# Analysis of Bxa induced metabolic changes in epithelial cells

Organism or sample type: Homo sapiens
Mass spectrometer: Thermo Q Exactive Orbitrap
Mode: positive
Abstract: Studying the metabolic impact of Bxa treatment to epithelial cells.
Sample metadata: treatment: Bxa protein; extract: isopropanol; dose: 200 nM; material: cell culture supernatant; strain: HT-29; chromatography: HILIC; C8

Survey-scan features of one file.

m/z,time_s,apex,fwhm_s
84.081,574,1.6e6,1
169.095,574,6.7e5,4
205.155,575,2.6e5,2
130.086,575,1.0e7,4
144.102,576,2.4e5,4
205.155,577,4.2e5,4
147.113,577,8.7e6,3
169.095,577,2.3e5,1
125.986,581,4.3e5,9
118.086,581,4.2e5,1
198.185,581,3.0e5,10
118.086,583,4.0e5,3
196.170,583,2.3e5,12
122.071,584,2.7e5,1
144.048,586,4.6e5,2
125.986,586,3.8e5,3
203.150,587,4.3e5,5
144.048,587,1.3e6,2
122.071,588,2.9e6,2
122.071,588,3.7e6,1
144.048,589,1.9e6,2
265.112,589,4.1e7,5
122.071,589,4.7e6,3
147.113,589,2.5e5,11
198.185,591,2.3e5,4
122.071,591,3.1e6,2
118.086,595,3.2e5,8
203.150,596,2.1e6,4
175.119,596,5.6e5,8
196.170,596,2.3e5,6
125.986,596,3.7e5,7
227.114,597,2.9e5,5
175.119,599,5.1e5,10
118.086,600,3.3e5,16
196.170,601,2.5e5,4
125.986,603,3.5e5,4
196.170,604,2.5e5,4
170.092,605,2.3e5,5
198.185,606,3.5e5,16
196.170,610,2.7e5,2
170.092,611,3.0e5,6
125.986,611,3.4e5,11
198.185,612,3.6e5,38
196.170,612,2.5e5,2
170.092,614,2.9e5,4
196.170,616,2.6e5,9
229.155,621,2.8e5,5
170.092,622,2.2e5,4
582.273,624,1.3e6,18
600.284,624,2.3e6,17
291.640,624,2.0e6,20
175.119,624,5.1e5,9
300.646,625,2.3e6,20
175.144,625,2.7e5,2
175.144,627,5.1e5,4
125.986,629,2.5e5,5
196.170,631,2.3e5,4
343.145,633,5.2e5,20
280.092,634,8.3e5,4
258.110,635,2.4e6,4
125.986,637,2.4e5,5
196.170,638,2.3e5,3
196.170,641,2.4e5,3
196.170,643,2.4e5,2
125.986,644,2.4e5,3
118.086,646,2.8e5,33
198.185,647,3.3e5,2
125.986,649,2.5e5,6
196.170,650,2.5e5,7
196.170,652,2.5e5,2
125.986,653,2.4e5,5
196.170,654,2.5e5,1
196.170,657,2.6e5,2
196.170,660,2.6e5,2
196.170,664,2.5e5,3
125.986,665,2.3e5,10
196.170,665,2.5e5,2
118.086,666,2.6e5,1
196.170,669,2.6e5,4
196.170,672,2.5e5,2
125.986,672,2.3e5,5
118.086,673,2.8e5,9
118.086,678,2.8e5,14
196.170,678,2.7e5,3
125.986,681,2.2e5,19
196.170,683,2.7e5,5
196.170,685,2.7e5,3
189.160,687,1.4e6,6
196.170,693,2.8e5,4
196.170,697,2.8e5,6
196.170,701,2.7e5,4
118.086,704,2.7e5,13
198.185,708,3.7e5,73
196.170,708,2.7e5,3
125.986,708,2.2e5,27
196.170,710,2.7e5,6
118.086,711,2.7e5,3
196.170,716,2.7e5,2
118.086,716,2.7e5,20
196.170,721,2.6e5,2
196.170,722,2.8e5,2
196.170,724,2.6e5,1
196.170,726,2.7e5,5
196.170,731,2.8e5,3
214.090,732,2.2e6,147
118.086,734,2.6e5,2
196.170,737,2.6e5,3
196.170,743,2.7e5,6
198.185,745,3.8e5,53
196.170,751,2.7e5,6
196.170,755,2.7e5,1
118.086,755,2.8e5,11
214.090,757,2.3e6,21
196.170,758,2.7e5,2
196.170,761,2.7e5,6
196.170,766,2.7e5,3
214.090,770,2.4e6,19
118.086,770,2.7e5,19
198.185,775,3.7e5,7
196.170,776,2.7e5,5
196.170,779,2.8e5,8
196.170,786,2.8e5,8
118.086,789,2.3e5,2
196.170,795,2.8e5,14
198.185,801,3.8e5,28
196.170,808,2.8e5,2
196.170,810,2.6e5,3
196.170,812,2.7e5,3
196.170,816,2.7e5,3
196.170,819,2.7e5,2
196.170,821,2.8e5,9
196.170,829,2.6e5,1
196.170,834,2.8e5,7
118.086,837,2.5e5,35
198.185,838,3.8e5,35
196.170,838,2.7e5,6
198.185,844,3.7e5,8
196.170,844,2.7e5,4
196.170,856,2.8e5,8
118.086,859,2.5e5,18
196.170,866,2.8e5,10
196.170,869,2.7e5,4
203.081,873,9.3e5,1
202.078,873,2.6e5,1
196.170,874,2.7e5,3
198.185,874,3.8e5,104
196.170,878,2.7e5,6
118.086,883,2.5e5,18
196.170,886,2.6e5,2
196.170,887,2.7e5,4
196.170,891,2.7e5,4
118.086,892,2.4e5,5
196.170,897,2.6e5,4
196.170,903,2.7e5,7
196.170,907,2.7e5,4
118.086,909,2.4e5,4
196.170,912,2.6e5,3
118.086,914,2.5e5,4
196.170,917,2.6e5,2
118.086,917,2.5e5,1
196.170,919,2.7e5,4
118.086,920,2.4e5,6
118.086,927,2.4e5,8
196.170,933,2.6e5,2
196.170,936,2.7e5,5
141.959,942,2.5e5,167
196.170,942,2.7e5,8
196.170,949,2.7e5,4
196.170,951,2.5e5,3
118.086,952,2.5e5,9
158.027,957,2.5e5,3
158.027,960,3.9e5,3
